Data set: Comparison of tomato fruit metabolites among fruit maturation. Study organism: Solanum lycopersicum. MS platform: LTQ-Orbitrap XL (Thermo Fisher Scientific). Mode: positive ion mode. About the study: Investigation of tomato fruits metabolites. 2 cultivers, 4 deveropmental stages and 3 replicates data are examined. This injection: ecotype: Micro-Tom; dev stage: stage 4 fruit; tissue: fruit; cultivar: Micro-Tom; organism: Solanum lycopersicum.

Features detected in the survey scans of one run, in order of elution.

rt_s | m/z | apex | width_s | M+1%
3394 | 658.510 | 8.0e5 | 36 | 37
3396 | 102.091 | 4.1e5 | 30 | -
3406 | 614.484 | 1.0e6 | 40 | 33
3416 | 570.457 | 1.2e6 | 37 | 32
3421 | 280.263 | 5.1e5 | 22 | 20
3422 | 526.431 | 1.4e6 | 37 | 27
3434 | 482.405 | 1.2e6 | 39 | 29
3447 | 438.379 | 9.8e5 | 40 | 25
3455 | 377.326 | 4.1e5 | 40 | 22
3459 | 394.353 | 5.1e5 | 40 | 23
3467 | 102.091 | 4.0e5 | 22 | -
3579 | 256.263 | 9.1e5 | 22 | 19
3583 | 716.552 | 4.0e5 | 49 | 41
3592 | 352.321 | 4.2e5 | 32 | 24
3598 | 672.525 | 5.8e5 | 50 | 38
3609 | 628.499 | 8.3e5 | 49 | -
3621 | 584.473 | 1.0e6 | 46 | 33
3635 | 540.447 | 1.1e6 | 46 | 31
3650 | 496.421 | 1.0e6 | 48 | 29
3662 | 452.394 | 9.5e5 | 48 | 27
3675 | 408.368 | 4.9e5 | 52 | 24
3688 | 282.279 | 8.5e6 | 23 | 20
3746 | 282.279 | 7.4e5 | 30 | -
4000 | 637.305 | 1.5e6 | 16 | 35
4000 | 654.332 | 1.0e6 | 20 | 36
4013 | 284.295 | 5.9e5 | 25 | 19
4070 | 610.284 | 8.2e5 | 3535 | -
4237 | 954.615 | 5.0e5 | 22 | 55
4237 | 613.482 | 4.4e5 | 20 | 53
4398 | 714.551 | 1.3e6 | 26 | 44
4422 | 956.630 | 4.1e5 | 20 | 57
4460 | 338.342 | 7.6e6 | 23 | 24
4460 | 738.507 | 5.2e5 | 21 | 46
4495 | 780.554 | 1.0e6 | 23 | 47
4608 | 958.646 | 4.6e5 | 22 | 56
4638 | 714.507 | 5.4e5 | 21 | 45
4646 | 740.522 | 1.9e6 | 22 | 43
4667 | 792.562 | 4.8e5 | 19 | 52
4667 | 613.483 | 3.8e5 | 19 | 51
4681 | 756.554 | 1.2e6 | 24 | 45
4689 | 782.569 | 3.5e6 | 24 | 47
4777 | 934.646 | 4.0e5 | 23 | 51
4827 | 716.522 | 2.3e6 | 24 | 42
4864 | 742.538 | 6.5e5 | 24 | 46
4888 | 758.569 | 4.4e6 | 28 | 46
4932 | 784.585 | 1.6e6 | 32 | 48
4986 | 796.593 | 5.0e5 | 18 | 48
5870 | 786.601 | 5.2e5 | 10 | 49
5872 | 112.018 | 1.2e6 | 5 | -
5873 | 184.986 | 2.0e6 | 4 | 5
5873 | 182.985 | 7.6e5 | 4 | -
5873 | 140.996 | 5.5e5 | 6 | -
5873 | 167.013 | 5.5e5 | 9 | 6
5876 | 111.020 | 2.0e6 | 6 | -
5876 | 141.959 | 1.1e6 | 6 | -
5876 | 158.003 | 6.6e5 | 6 | -
5876 | 154.990 | 5.9e5 | 6 | -
5876 | 110.020 | 4.1e5 | 7 | -
5878 | 182.985 | 1.5e6 | 31 | -
5878 | 132.004 | 5.9e5 | 7 | -
5883 | 158.003 | 9.6e5 | 7 | -
5890 | 141.959 | 1.2e6 | 22 | -
5890 | 158.003 | 1.1e6 | 11 | -
5890 | 132.004 | 6.5e5 | 25 | 3
5890 | 113.964 | 5.6e5 | 41 | -
5897 | 158.003 | 1.1e6 | 27 | -
5906 | 182.985 | 1.3e6 | 16 | -
5906 | 201.008 | 9.5e5 | 44 | -
5911 | 141.959 | 1.2e6 | 14 | -
5918 | 102.091 | 4.5e5 | 14 | -
5922 | 113.964 | 4.6e5 | 12 | -
5923 | 182.985 | 1.2e6 | 21 | -
5923 | 141.959 | 1.1e6 | 14 | -
5930 | 201.008 | 9.6e5 | 16 | -
5930 | 158.003 | 9.3e5 | 32 | -
5932 | 141.959 | 1.0e6 | 11 | -
5936 | 102.091 | 5.7e5 | 19 | -
5941 | 102.091 | 9.2e5 | 13 | -
5950 | 182.985 | 1.3e6 | 14 | -
5950 | 158.003 | 8.4e5 | 11 | -
5960 | 141.959 | 1.2e6 | 21 | -
5971 | 102.091 | 9.8e5 | 16 | -
5980 | 141.959 | 1.1e6 | 30 | -
5996 | 102.091 | 1.2e6 | 7 | -
